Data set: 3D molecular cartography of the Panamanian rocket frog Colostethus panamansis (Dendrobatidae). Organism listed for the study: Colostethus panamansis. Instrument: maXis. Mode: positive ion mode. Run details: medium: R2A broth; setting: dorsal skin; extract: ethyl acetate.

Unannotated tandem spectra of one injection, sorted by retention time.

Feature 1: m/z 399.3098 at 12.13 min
| m/z | rel. int. |
|---|---|
| 399.306 | 100 |
| 383.286 | 3 |
| 336.222 | 3 |
| 292.177 | 5 |
| 291.181 | 6 |
| 260.135 | 3 |
| 212.102 | 3 |
| 195.089 | 4 |
| 161.073 | 4 |
| 154.125 | 3 |

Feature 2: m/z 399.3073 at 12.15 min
| m/z | rel. int. |
|---|---|
| 399.309 | 100 |
| 397.304 | 5 |
| 337.229 | 4 |
| 336.223 | 11 |
| 300.139 | 3 |
| 291.169 | 8 |
| 221.112 | 4 |
| 220.119 | 6 |
| 158.065 | 3 |
| 130.052 | 4 |

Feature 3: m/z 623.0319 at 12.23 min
| m/z | rel. int. |
|---|---|
| 623.032 | 100 |
| 558.017 | 30 |
| 541.007 | 15 |
| 540.006 | 96 |
| 477.990 | 43 |
| 475.995 | 23 |
| 455.988 | 18 |
| 415.971 | 14 |
| 413.979 | 15 |
| 393.973 | 21 |

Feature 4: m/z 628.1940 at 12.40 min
| m/z | rel. int. |
|---|---|
| 371.099 | 18 |
| 359.030 | 30 |
| 357.067 | 19 |
| 356.072 | 42 |
| 355.070 | 100 |
| 299.064 | 57 |
| 285.010 | 39 |
| 266.997 | 15 |
| 225.043 | 38 |
| 223.064 | 55 |

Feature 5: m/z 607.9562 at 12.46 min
| m/z | rel. int. |
|---|---|
| 605.549 | 12 |
| 605.472 | 100 |
| 389.256 | 13 |
| 355.066 | 17 |
| 349.251 | 13 |
| 266.993 | 12 |
| 233.177 | 21 |
| 175.131 | 54 |
| 118.098 | 20 |
| 117.090 | 52 |

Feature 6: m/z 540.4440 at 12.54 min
| m/z | rel. int. |
|---|---|
| 461.278 | 10 |
| 365.142 | 8 |
| 327.199 | 6 |
| 299.305 | 7 |
| 285.041 | 6 |
| 283.281 | 40 |
| 283.029 | 6 |
| 282.279 | 100 |
| 281.296 | 17 |
| 209.083 | 5 |

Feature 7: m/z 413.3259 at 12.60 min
| m/z | rel. int. |
|---|---|
| 413.321 | 100 |
| 411.292 | 11 |
| 394.304 | 7 |
| 381.287 | 9 |
| 340.113 | 8 |
| 334.129 | 6 |
| 267.131 | 7 |
| 249.096 | 7 |
| 201.073 | 7 |
| 173.075 | 6 |

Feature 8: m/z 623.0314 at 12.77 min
| m/z | rel. int. |
|---|---|
| 623.029 | 100 |
| 558.014 | 26 |
| 541.005 | 13 |
| 540.005 | 84 |
| 477.988 | 35 |
| 475.990 | 32 |
| 455.984 | 24 |
| 415.970 | 14 |
| 413.978 | 21 |
| 393.969 | 20 |

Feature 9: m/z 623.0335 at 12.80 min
| m/z | rel. int. |
|---|---|
| 623.033 | 100 |
| 558.018 | 35 |
| 541.013 | 14 |
| 540.006 | 84 |
| 477.992 | 43 |
| 475.992 | 29 |
| 455.986 | 24 |
| 415.968 | 13 |
| 413.972 | 15 |
| 393.969 | 13 |

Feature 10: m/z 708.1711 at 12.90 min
| m/z | rel. int. |
|---|---|
| 708.173 | 100 |
| 362.034 | 32 |
| 358.069 | 47 |
| 357.068 | 83 |
| 356.068 | 54 |
| 355.070 | 53 |
| 301.062 | 50 |
| 299.061 | 39 |
| 225.045 | 52 |
| 223.064 | 50 |

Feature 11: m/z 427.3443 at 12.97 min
| m/z | rel. int. |
|---|---|
| 383.241 | 100 |
| 314.263 | 62 |
| 311.176 | 78 |
| 265.106 | 56 |
| 238.144 | 64 |
| 192.030 | 58 |
| 191.069 | 56 |
| 172.064 | 63 |
| 144.090 | 68 |
| 133.102 | 62 |

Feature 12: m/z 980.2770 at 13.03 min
| m/z | rel. int. |
|---|---|
| 503.106 | 39 |
| 430.088 | 36 |
| 429.090 | 98 |
| 359.030 | 55 |
| 356.072 | 39 |
| 355.069 | 100 |
| 299.061 | 94 |
| 239.096 | 64 |
| 225.042 | 41 |
| 167.057 | 39 |

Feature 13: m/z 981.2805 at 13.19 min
| m/z | rel. int. |
|---|---|
| 503.108 | 40 |
| 430.088 | 32 |
| 429.090 | 68 |
| 359.029 | 65 |
| 356.068 | 34 |
| 355.070 | 100 |
| 299.061 | 87 |
| 239.096 | 80 |
| 225.042 | 39 |
| 167.055 | 33 |

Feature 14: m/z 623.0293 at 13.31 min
| m/z | rel. int. |
|---|---|
| 623.030 | 100 |
| 558.018 | 40 |
| 541.001 | 15 |
| 540.005 | 83 |
| 477.990 | 31 |
| 476.004 | 15 |
| 413.975 | 19 |
| 393.973 | 18 |
| 351.959 | 12 |
| 331.963 | 18 |

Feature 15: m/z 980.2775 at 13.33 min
| m/z | rel. int. |
|---|---|
| 503.103 | 35 |
| 429.089 | 80 |
| 359.030 | 59 |
| 356.071 | 26 |
| 355.068 | 100 |
| 299.060 | 85 |
| 239.095 | 89 |
| 225.043 | 36 |
| 221.086 | 24 |
| 167.055 | 29 |

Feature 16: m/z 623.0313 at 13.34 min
| m/z | rel. int. |
|---|---|
| 623.030 | 100 |
| 558.011 | 18 |
| 540.010 | 80 |
| 477.987 | 36 |
| 475.995 | 13 |
| 455.989 | 14 |
| 415.971 | 9 |
| 413.979 | 10 |
| 393.963 | 11 |
| 125.993 | 8 |

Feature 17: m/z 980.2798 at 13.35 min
| m/z | rel. int. |
|---|---|
| 503.108 | 38 |
| 430.092 | 34 |
| 429.088 | 73 |
| 360.030 | 30 |
| 359.028 | 34 |
| 355.069 | 83 |
| 300.064 | 32 |
| 299.061 | 100 |
| 239.093 | 94 |
| 167.055 | 32 |

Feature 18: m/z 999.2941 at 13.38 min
| m/z | rel. int. |
|---|---|
| 445.122 | 17 |
| 430.086 | 16 |
| 429.090 | 43 |
| 371.102 | 49 |
| 359.026 | 38 |
| 357.066 | 29 |
| 356.071 | 32 |
| 355.069 | 100 |
| 299.062 | 30 |
| 223.064 | 18 |

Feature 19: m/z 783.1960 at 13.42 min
| m/z | rel. int. |
|---|---|
| 783.192 | 59 |
| 781.193 | 100 |
| 373.100 | 26 |
| 361.029 | 21 |
| 358.067 | 30 |
| 357.075 | 42 |
| 356.075 | 36 |
| 355.069 | 40 |
| 301.056 | 31 |
| 300.062 | 24 |

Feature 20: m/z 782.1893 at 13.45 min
| m/z | rel. int. |
|---|---|
| 782.181 | 100 |
| 431.081 | 51 |
| 361.025 | 49 |
| 358.064 | 68 |
| 357.070 | 84 |
| 356.073 | 53 |
| 355.071 | 93 |
| 301.056 | 69 |
| 300.062 | 51 |
| 299.063 | 63 |

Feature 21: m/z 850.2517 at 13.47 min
| m/z | rel. int. |
|---|---|
| 429.092 | 21 |
| 371.097 | 39 |
| 359.030 | 32 |
| 357.070 | 20 |
| 356.071 | 27 |
| 355.071 | 100 |
| 303.017 | 15 |
| 299.063 | 47 |
| 285.009 | 16 |
| 223.064 | 30 |

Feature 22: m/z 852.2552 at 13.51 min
| m/z | rel. int. |
|---|---|
| 445.121 | 15 |
| 429.090 | 15 |
| 371.099 | 32 |
| 359.031 | 17 |
| 357.059 | 21 |
| 356.075 | 26 |
| 355.071 | 100 |
| 301.060 | 22 |
| 299.062 | 30 |
| 167.054 | 18 |

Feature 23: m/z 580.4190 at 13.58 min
| m/z | rel. int. |
|---|---|
| 580.418 | 100 |
| 578.664 | 11 |
| 559.871 | 6 |
| 512.404 | 6 |
| 459.132 | 6 |
| 381.236 | 7 |
| 380.239 | 27 |
| 282.283 | 10 |
| 209.122 | 6 |
| 101.065 | 7 |

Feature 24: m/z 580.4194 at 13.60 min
| m/z | rel. int. |
|---|---|
| 580.413 | 100 |
| 578.661 | 10 |
| 427.191 | 7 |
| 380.237 | 6 |
| 311.313 | 7 |
| 299.305 | 6 |
| 282.276 | 13 |
| 265.173 | 6 |
| 216.029 | 6 |
| 148.087 | 6 |

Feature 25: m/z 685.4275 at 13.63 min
| m/z | rel. int. |
|---|---|
| 682.264 | 33 |
| 429.091 | 41 |
| 360.028 | 37 |
| 359.024 | 57 |
| 355.069 | 93 |
| 299.068 | 37 |
| 239.095 | 100 |
| 225.046 | 42 |
| 167.051 | 45 |
| 149.045 | 54 |

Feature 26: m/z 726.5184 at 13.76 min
| m/z | rel. int. |
|---|---|
| 726.521 | 37 |
| 563.493 | 35 |
| 407.285 | 38 |
| 291.215 | 70 |
| 233.174 | 56 |
| 186.125 | 45 |
| 175.132 | 100 |
| 166.128 | 37 |
| 164.010 | 43 |
| 117.087 | 77 |

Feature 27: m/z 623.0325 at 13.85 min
| m/z | rel. int. |
|---|---|
| 623.038 | 100 |
| 558.013 | 21 |
| 540.008 | 91 |
| 477.990 | 41 |
| 475.998 | 33 |
| 455.983 | 28 |
| 413.973 | 17 |
| 393.968 | 19 |
| 349.963 | 13 |
| 311.947 | 21 |

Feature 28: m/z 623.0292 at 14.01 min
| m/z | rel. int. |
|---|---|
| 623.034 | 100 |
| 558.016 | 23 |
| 540.003 | 79 |
| 477.987 | 30 |
| 476.005 | 24 |
| 455.988 | 19 |
| 393.992 | 16 |
| 269.931 | 15 |
| 226.954 | 16 |
| 206.959 | 14 |

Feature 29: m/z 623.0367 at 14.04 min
| m/z | rel. int. |
|---|---|
| 623.032 | 95 |
| 558.017 | 33 |
| 540.008 | 100 |
| 477.992 | 16 |
| 475.991 | 12 |
| 415.966 | 10 |
| 393.974 | 14 |
| 251.037 | 11 |
| 226.952 | 11 |
| 216.921 | 11 |

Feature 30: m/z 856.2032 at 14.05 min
| m/z | rel. int. |
|---|---|
| 856.206 | 100 |
| 445.120 | 8 |
| 362.027 | 9 |
| 359.061 | 16 |
| 358.068 | 11 |
| 357.065 | 21 |
| 356.072 | 22 |
| 355.071 | 11 |
| 350.861 | 8 |
| 286.017 | 8 |

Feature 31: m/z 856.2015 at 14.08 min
| m/z | rel. int. |
|---|---|
| 856.204 | 100 |
| 361.032 | 10 |
| 357.076 | 13 |
| 356.065 | 22 |
| 355.072 | 10 |
| 301.057 | 12 |
| 223.063 | 12 |
| 216.921 | 16 |
| 175.033 | 16 |
| 158.964 | 12 |

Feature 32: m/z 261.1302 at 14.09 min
| m/z | rel. int. |
|---|---|
| 261.132 | 100 |
| 259.208 | 7 |
| 221.152 | 9 |
| 219.135 | 10 |
| 210.008 | 7 |
| 190.162 | 7 |
| 187.034 | 7 |
| 176.144 | 8 |
| 148.089 | 9 |
| 143.087 | 7 |

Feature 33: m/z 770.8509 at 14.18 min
| m/z | rel. int. |
|---|---|
| 430.917 | 17 |
| 362.926 | 22 |
| 226.952 | 100 |
| 158.965 | 18 |

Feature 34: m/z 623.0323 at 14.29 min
| m/z | rel. int. |
|---|---|
| 623.032 | 94 |
| 558.013 | 33 |
| 541.006 | 11 |
| 540.006 | 100 |
| 477.987 | 28 |
| 475.996 | 18 |
| 455.980 | 13 |
| 415.969 | 13 |
| 413.972 | 13 |
| 393.972 | 15 |

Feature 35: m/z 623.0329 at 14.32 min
| m/z | rel. int. |
|---|---|
| 623.031 | 100 |
| 558.019 | 28 |
| 540.006 | 75 |
| 477.991 | 34 |
| 475.994 | 19 |
| 455.986 | 12 |
| 415.978 | 13 |
| 413.977 | 14 |
| 393.969 | 23 |
| 331.954 | 13 |

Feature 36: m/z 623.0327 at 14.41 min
| m/z | rel. int. |
|---|---|
| 623.033 | 100 |
| 558.015 | 28 |
| 541.012 | 11 |
| 540.006 | 85 |
| 477.988 | 33 |
| 475.996 | 15 |
| 455.988 | 16 |
| 415.972 | 12 |
| 413.975 | 9 |
| 393.968 | 23 |

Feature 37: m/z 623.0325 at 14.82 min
| m/z | rel. int. |
|---|---|
| 623.031 | 100 |
| 558.016 | 32 |
| 541.009 | 10 |
| 540.006 | 93 |
| 477.988 | 35 |
| 475.993 | 22 |
| 455.987 | 20 |
| 415.972 | 13 |
| 413.975 | 12 |
| 393.970 | 24 |

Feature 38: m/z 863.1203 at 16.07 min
| m/z | rel. int. |
|---|---|
| 453.039 | 6 |
| 452.042 | 20 |
| 451.040 | 100 |
| 433.027 | 25 |
| 389.039 | 6 |
| 363.061 | 14 |
| 351.026 | 5 |
| 345.051 | 9 |
| 281.023 | 6 |
| 263.010 | 7 |

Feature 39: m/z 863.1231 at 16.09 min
| m/z | rel. int. |
|---|---|
| 469.056 | 6 |
| 453.043 | 6 |
| 452.045 | 20 |
| 451.039 | 100 |
| 433.029 | 21 |
| 363.061 | 11 |
| 351.026 | 5 |
| 345.048 | 7 |
| 281.017 | 10 |
| 244.997 | 6 |

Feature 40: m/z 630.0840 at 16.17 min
| m/z | rel. int. |
|---|---|
| 463.466 | 10 |
| 430.699 | 9 |
| 427.457 | 12 |
| 396.704 | 10 |
| 338.133 | 10 |
| 255.133 | 20 |
| 210.060 | 15 |
| 209.098 | 9 |
| 185.101 | 9 |
| 112.051 | 100 |

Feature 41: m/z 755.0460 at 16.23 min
| m/z | rel. int. |
|---|---|
| 549.019 | 16 |
| 452.039 | 13 |
| 451.039 | 100 |
| 433.028 | 27 |
| 378.986 | 22 |
| 360.977 | 48 |
| 345.046 | 13 |
| 342.964 | 14 |
| 299.024 | 11 |
| 219.019 | 9 |

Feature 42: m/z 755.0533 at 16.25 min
| m/z | rel. int. |
|---|---|
| 622.031 | 12 |
| 452.039 | 13 |
| 451.041 | 100 |
| 433.033 | 14 |
| 378.980 | 13 |
| 360.975 | 21 |
| 351.024 | 11 |
| 345.049 | 14 |
| 342.966 | 12 |
| 263.008 | 12 |

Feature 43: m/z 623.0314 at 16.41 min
| m/z | rel. int. |
|---|---|
| 623.031 | 100 |
| 558.017 | 31 |
| 540.006 | 93 |
| 477.990 | 35 |
| 475.994 | 22 |
| 455.986 | 17 |
| 415.973 | 14 |
| 413.977 | 14 |
| 393.971 | 20 |
| 331.954 | 12 |

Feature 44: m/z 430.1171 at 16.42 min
| m/z | rel. int. |
|---|---|
| 226.027 | 46 |
| 203.020 | 60 |
| 194.017 | 21 |
| 190.033 | 24 |
| 189.040 | 73 |
| 171.012 | 23 |
| 167.026 | 36 |
| 161.045 | 30 |
| 158.024 | 30 |
| 143.035 | 100 |

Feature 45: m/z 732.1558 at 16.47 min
| m/z | rel. int. |
|---|---|
| 526.117 | 15 |
| 364.062 | 5 |
| 316.110 | 5 |
| 315.109 | 13 |
| 314.109 | 100 |
| 296.091 | 9 |
| 194.071 | 8 |
| 152.058 | 25 |

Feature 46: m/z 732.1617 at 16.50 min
| m/z | rel. int. |
|---|---|
| 527.126 | 7 |
| 526.123 | 24 |
| 316.104 | 5 |
| 315.108 | 16 |
| 314.112 | 100 |
| 296.102 | 12 |
| 260.074 | 4 |
| 194.070 | 20 |
| 176.056 | 9 |
| 152.056 | 47 |

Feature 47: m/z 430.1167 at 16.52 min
| m/z | rel. int. |
|---|---|
| 226.023 | 48 |
| 203.020 | 47 |
| 194.015 | 26 |
| 189.037 | 71 |
| 171.029 | 35 |
| 167.026 | 34 |
| 161.045 | 40 |
| 158.023 | 20 |
| 153.020 | 31 |
| 143.034 | 100 |

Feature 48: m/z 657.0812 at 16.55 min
| m/z | rel. int. |
|---|---|
| 451.035 | 83 |
| 433.029 | 32 |
| 351.017 | 27 |
| 345.049 | 28 |
| 281.020 | 100 |
| 263.005 | 32 |
| 237.028 | 31 |
| 175.024 | 30 |
| 152.053 | 46 |
| 136.062 | 36 |

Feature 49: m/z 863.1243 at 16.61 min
| m/z | rel. int. |
|---|---|
| 452.048 | 21 |
| 451.040 | 100 |
| 433.031 | 29 |
| 364.068 | 8 |
| 363.058 | 18 |
| 351.032 | 8 |
| 345.047 | 13 |
| 281.014 | 15 |
| 263.003 | 8 |
| 152.055 | 14 |

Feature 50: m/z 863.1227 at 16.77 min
| m/z | rel. int. |
|---|---|
| 452.044 | 14 |
| 451.039 | 100 |
| 433.031 | 10 |
| 365.030 | 9 |
| 364.064 | 10 |
| 351.027 | 8 |
| 345.042 | 10 |
| 281.020 | 9 |
| 152.058 | 12 |
| 136.062 | 12 |

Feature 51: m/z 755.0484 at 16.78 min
| m/z | rel. int. |
|---|---|
| 622.027 | 32 |
| 451.038 | 100 |
| 433.033 | 36 |
| 364.053 | 18 |
| 360.977 | 38 |
| 342.966 | 23 |
| 281.019 | 38 |
| 257.069 | 21 |
| 237.026 | 20 |
| 152.058 | 49 |

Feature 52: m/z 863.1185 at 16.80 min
| m/z | rel. int. |
|---|---|
| 452.045 | 13 |
| 451.041 | 100 |
| 433.028 | 23 |
| 364.066 | 13 |
| 363.071 | 8 |
| 345.059 | 7 |
| 281.019 | 10 |
| 229.031 | 7 |
| 152.057 | 9 |
| 136.063 | 8 |

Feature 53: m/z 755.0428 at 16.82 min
| m/z | rel. int. |
|---|---|
| 622.030 | 20 |
| 452.044 | 25 |
| 451.040 | 100 |
| 433.035 | 47 |
| 363.059 | 18 |
| 360.975 | 50 |
| 345.056 | 23 |
| 263.007 | 19 |
| 244.994 | 19 |
| 152.055 | 38 |

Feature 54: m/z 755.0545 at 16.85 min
| m/z | rel. int. |
|---|---|
| 622.032 | 18 |
| 452.041 | 17 |
| 451.038 | 100 |
| 433.037 | 22 |
| 378.989 | 16 |
| 360.975 | 32 |
| 345.050 | 12 |
| 281.022 | 15 |
| 263.008 | 23 |
| 152.057 | 17 |

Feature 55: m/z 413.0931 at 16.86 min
| m/z | rel. int. |
|---|---|
| 189.040 | 29 |
| 171.028 | 23 |
| 161.044 | 24 |
| 153.017 | 19 |
| 144.037 | 4 |
| 143.034 | 100 |
| 125.025 | 10 |

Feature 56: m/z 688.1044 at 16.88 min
| m/z | rel. int. |
|---|---|
| 624.035 | 6 |
| 386.048 | 39 |
| 364.063 | 26 |
| 362.987 | 6 |
| 314.106 | 10 |
| 245.112 | 5 |
| 234.998 | 6 |
| 153.060 | 11 |
| 152.057 | 100 |
| 112.049 | 13 |

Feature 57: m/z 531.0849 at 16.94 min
| m/z | rel. int. |
|---|---|
| 325.049 | 15 |
| 229.031 | 7 |
| 227.068 | 16 |
| 215.027 | 5 |
| 213.019 | 20 |
| 203.022 | 6 |
| 113.035 | 6 |
| 112.051 | 13 |
| 98.034 | 12 |
| 97.029 | 100 |

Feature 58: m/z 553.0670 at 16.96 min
| m/z | rel. int. |
|---|---|
| 542.097 | 11 |
| 348.029 | 22 |
| 347.023 | 100 |
| 251.013 | 24 |
| 234.998 | 19 |
| 229.031 | 50 |
| 152.055 | 25 |
| 136.061 | 21 |
| 120.968 | 17 |
| 119.009 | 11 |

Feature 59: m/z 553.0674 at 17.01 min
| m/z | rel. int. |
|---|---|
| 348.020 | 10 |
| 347.023 | 100 |
| 304.023 | 9 |
| 281.016 | 7 |
| 235.004 | 8 |
| 230.039 | 6 |
| 229.033 | 15 |
| 152.056 | 13 |
| 136.065 | 10 |
| 120.965 | 11 |

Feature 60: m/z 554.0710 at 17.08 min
| m/z | rel. int. |
|---|---|
| 459.973 | 7 |
| 348.024 | 9 |
| 347.024 | 100 |
| 267.060 | 10 |
| 251.014 | 15 |
| 234.995 | 23 |
| 229.032 | 33 |
| 191.001 | 9 |
| 136.065 | 15 |
| 120.970 | 9 |

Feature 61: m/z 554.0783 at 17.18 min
| m/z | rel. int. |
|---|---|
| 361.192 | 9 |
| 349.042 | 11 |
| 347.026 | 64 |
| 304.014 | 12 |
| 251.012 | 12 |
| 229.033 | 36 |
| 152.056 | 100 |
| 147.001 | 14 |
| 136.061 | 15 |
| 120.969 | 16 |

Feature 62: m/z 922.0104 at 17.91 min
| m/z | rel. int. |
|---|---|
| 922.011 | 100 |
| 641.344 | 6 |
| 632.798 | 7 |
| 622.030 | 6 |
| 609.879 | 6 |
| 389.876 | 6 |
| 290.961 | 7 |
| 224.082 | 10 |
| 207.045 | 7 |
| 112.050 | 6 |

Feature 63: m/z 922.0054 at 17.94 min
| m/z | rel. int. |
|---|---|
| 922.009 | 100 |
| 649.975 | 6 |
| 622.027 | 6 |
| 525.807 | 6 |
| 442.899 | 7 |
| 406.894 | 6 |
| 372.925 | 14 |
| 262.886 | 5 |
| 257.932 | 8 |
| 168.071 | 8 |

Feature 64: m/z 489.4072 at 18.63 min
| m/z | rel. int. |
|---|---|
| 489.406 | 26 |
| 446.354 | 19 |
| 445.350 | 28 |
| 444.348 | 100 |
| 428.342 | 7 |
| 426.343 | 11 |
| 307.996 | 8 |
| 215.136 | 10 |
| 197.074 | 10 |
| 140.074 | 8 |

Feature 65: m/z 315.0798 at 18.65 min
| m/z | rel. int. |
|---|---|
| 313.155 | 9 |
| 270.112 | 6 |
| 268.305 | 6 |
| 166.089 | 6 |
| 153.061 | 8 |
| 153.043 | 13 |
| 152.057 | 100 |
| 135.029 | 15 |
| 119.089 | 6 |
| 97.030 | 7 |

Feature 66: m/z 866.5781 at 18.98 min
| m/z | rel. int. |
|---|---|
| 849.588 | 6 |
| 782.534 | 5 |
| 565.521 | 9 |
| 564.511 | 38 |
| 563.503 | 100 |
| 304.082 | 10 |
| 220.041 | 8 |
| 210.117 | 6 |
| 166.089 | 5 |
| 109.103 | 6 |

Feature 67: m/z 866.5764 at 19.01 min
| m/z | rel. int. |
|---|---|
| 782.529 | 6 |
| 565.505 | 14 |
| 564.507 | 53 |
| 563.502 | 100 |
| 561.483 | 5 |
| 286.071 | 7 |
| 239.241 | 7 |
| 220.037 | 10 |
| 188.091 | 5 |
| 109.103 | 5 |

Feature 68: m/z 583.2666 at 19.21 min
| m/z | rel. int. |
|---|---|
| 583.272 | 100 |
| 558.012 | 11 |
| 537.260 | 6 |
| 371.146 | 6 |
| 320.113 | 5 |
| 313.162 | 5 |
| 297.138 | 7 |
| 279.101 | 5 |
| 114.052 | 6 |
| 109.099 | 6 |

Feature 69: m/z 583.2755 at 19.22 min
| m/z | rel. int. |
|---|---|
| 583.273 | 100 |
| 558.008 | 18 |
| 517.257 | 7 |
| 353.192 | 7 |
| 337.234 | 6 |
| 310.313 | 16 |
| 294.223 | 7 |
| 206.101 | 7 |
| 161.082 | 7 |
| 152.057 | 9 |

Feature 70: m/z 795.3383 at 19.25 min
| m/z | rel. int. |
|---|---|
| 795.341 | 100 |
| 749.344 | 5 |
| 706.354 | 5 |
| 705.342 | 8 |
| 703.346 | 4 |
| 659.333 | 5 |
| 295.180 | 4 |
| 213.089 | 4 |
| 173.082 | 4 |
| 104.107 | 4 |

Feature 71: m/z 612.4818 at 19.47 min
| m/z | rel. int. |
|---|---|
| 358.258 | 23 |
| 341.253 | 16 |
| 340.250 | 100 |
| 323.243 | 24 |
| 322.238 | 65 |
| 209.188 | 36 |
| 150.074 | 17 |
| 132.068 | 44 |
| 114.054 | 15 |
| 111.116 | 12 |

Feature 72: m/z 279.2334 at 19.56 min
| m/z | rel. int. |
|---|---|
| 239.129 | 10 |
| 235.117 | 9 |
| 234.122 | 9 |
| 196.058 | 12 |
| 184.021 | 8 |
| 165.140 | 9 |
| 156.013 | 7 |
| 150.027 | 10 |
| 149.025 | 100 |
| 137.008 | 8 |

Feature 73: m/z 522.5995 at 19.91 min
| m/z | rel. int. |
|---|---|
| 522.600 | 100 |
| 476.279 | 5 |
| 297.040 | 6 |
| 283.275 | 6 |
| 268.260 | 13 |
| 259.155 | 5 |
| 243.057 | 6 |
| 206.068 | 6 |
| 154.088 | 5 |
| 121.076 | 5 |

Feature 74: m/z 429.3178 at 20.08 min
| m/z | rel. int. |
|---|---|
| 429.316 | 100 |
| 427.302 | 17 |
| 395.113 | 4 |
| 389.175 | 4 |
| 382.289 | 4 |
| 382.227 | 7 |
| 371.165 | 10 |
| 286.087 | 4 |
| 158.960 | 5 |
| 151.127 | 4 |

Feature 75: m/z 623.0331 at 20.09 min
| m/z | rel. int. |
|---|---|
| 623.032 | 100 |
| 558.019 | 29 |
| 541.007 | 17 |
| 540.007 | 82 |
| 477.990 | 39 |
| 475.993 | 18 |
| 455.994 | 17 |
| 415.972 | 14 |
| 413.982 | 18 |
| 393.968 | 22 |

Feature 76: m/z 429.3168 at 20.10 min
| m/z | rel. int. |
|---|---|
| 429.316 | 100 |
| 427.307 | 19 |
| 372.030 | 4 |
| 341.071 | 4 |
| 226.953 | 6 |
| 208.974 | 5 |
| 175.033 | 4 |
| 171.013 | 4 |
| 158.962 | 12 |
| 156.938 | 4 |

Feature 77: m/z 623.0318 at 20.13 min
| m/z | rel. int. |
|---|---|
| 623.035 | 100 |
| 558.020 | 43 |
| 541.002 | 12 |
| 540.005 | 93 |
| 477.986 | 38 |
| 475.991 | 15 |
| 455.993 | 14 |
| 415.974 | 17 |
| 393.971 | 16 |
| 331.954 | 13 |

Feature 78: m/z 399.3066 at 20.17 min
| m/z | rel. int. |
|---|---|
| 399.309 | 100 |
| 397.291 | 20 |
| 353.251 | 7 |
| 336.233 | 8 |
| 291.173 | 14 |
| 243.062 | 8 |
| 207.068 | 6 |
| 204.025 | 6 |
| 194.131 | 7 |
| 150.116 | 7 |

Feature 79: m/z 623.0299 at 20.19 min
| m/z | rel. int. |
|---|---|
| 623.031 | 100 |
| 558.017 | 42 |
| 540.005 | 81 |
| 477.988 | 33 |
| 475.986 | 13 |
| 415.972 | 14 |
| 413.978 | 18 |
| 393.974 | 19 |
| 226.953 | 24 |
| 216.924 | 21 |

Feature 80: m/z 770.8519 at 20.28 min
| m/z | rel. int. |
|---|---|
| 430.913 | 14 |
| 362.926 | 25 |
| 294.936 | 10 |
| 227.952 | 4 |
| 226.951 | 100 |
| 158.965 | 16 |

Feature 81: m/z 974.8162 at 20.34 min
| m/z | rel. int. |
|---|---|
| 702.863 | 10 |
| 634.878 | 7 |
| 566.895 | 18 |
| 498.907 | 11 |
| 430.913 | 86 |
| 362.927 | 66 |
| 294.938 | 19 |
| 227.952 | 8 |
| 226.951 | 100 |
| 158.960 | 9 |

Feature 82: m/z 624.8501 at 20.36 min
| m/z | rel. int. |
|---|---|
| 623.029 | 20 |
| 622.027 | 100 |
| 558.018 | 6 |
| 540.004 | 12 |
| 477.987 | 6 |
| 226.953 | 9 |
| 216.920 | 5 |
| 158.965 | 6 |

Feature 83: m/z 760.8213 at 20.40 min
| m/z | rel. int. |
|---|---|
| 422.880 | 8 |
| 420.881 | 10 |
| 362.925 | 19 |
| 354.903 | 9 |
| 352.900 | 19 |
| 226.952 | 100 |
| 218.922 | 15 |
| 216.923 | 38 |
| 167.981 | 8 |
| 158.966 | 30 |

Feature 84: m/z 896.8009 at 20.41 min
| m/z | rel. int. |
|---|---|
| 761.496 | 13 |
| 558.861 | 13 |
| 430.921 | 18 |
| 420.887 | 29 |
| 362.931 | 31 |
| 352.896 | 21 |
| 242.922 | 11 |
| 226.949 | 100 |
| 216.923 | 44 |
| 158.965 | 15 |

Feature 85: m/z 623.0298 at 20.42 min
| m/z | rel. int. |
|---|---|
| 623.030 | 100 |
| 558.018 | 26 |
| 540.006 | 98 |
| 477.992 | 33 |
| 475.992 | 21 |
| 455.985 | 21 |
| 393.971 | 20 |
| 226.952 | 22 |
| 216.923 | 34 |
| 158.963 | 19 |

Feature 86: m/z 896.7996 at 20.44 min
| m/z | rel. int. |
|---|---|
| 763.498 | 14 |
| 760.493 | 15 |
| 589.518 | 13 |
| 430.909 | 19 |
| 422.882 | 13 |
| 420.884 | 30 |
| 362.926 | 13 |
| 352.897 | 14 |
| 226.950 | 100 |
| 216.923 | 19 |

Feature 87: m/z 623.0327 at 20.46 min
| m/z | rel. int. |
|---|---|
| 623.032 | 100 |
| 558.022 | 38 |
| 540.003 | 99 |
| 477.988 | 31 |
| 475.993 | 22 |
| 455.986 | 20 |
| 393.970 | 14 |
| 331.951 | 14 |
| 226.951 | 18 |
| 158.961 | 16 |

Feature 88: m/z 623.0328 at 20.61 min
| m/z | rel. int. |
|---|---|
| 623.031 | 100 |
| 558.014 | 29 |
| 541.007 | 11 |
| 540.005 | 84 |
| 477.989 | 41 |
| 475.992 | 21 |
| 455.985 | 16 |
| 415.971 | 12 |
| 413.975 | 18 |
| 393.971 | 26 |

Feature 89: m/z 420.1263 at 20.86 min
| m/z | rel. int. |
|---|---|
| 405.159 | 7 |
| 391.960 | 8 |
| 287.966 | 8 |
| 257.149 | 7 |
| 213.018 | 14 |
| 191.070 | 8 |
| 152.058 | 100 |
| 129.101 | 8 |
| 115.040 | 9 |
| 98.986 | 11 |

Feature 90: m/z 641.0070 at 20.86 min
| m/z | rel. int. |
|---|---|
| 579.993 | 100 |
| 575.157 | 52 |
| 537.884 | 44 |
| 536.137 | 43 |
| 535.232 | 64 |
| 527.774 | 52 |
| 481.367 | 48 |
| 440.690 | 43 |
| 436.168 | 48 |
| 380.263 | 45 |
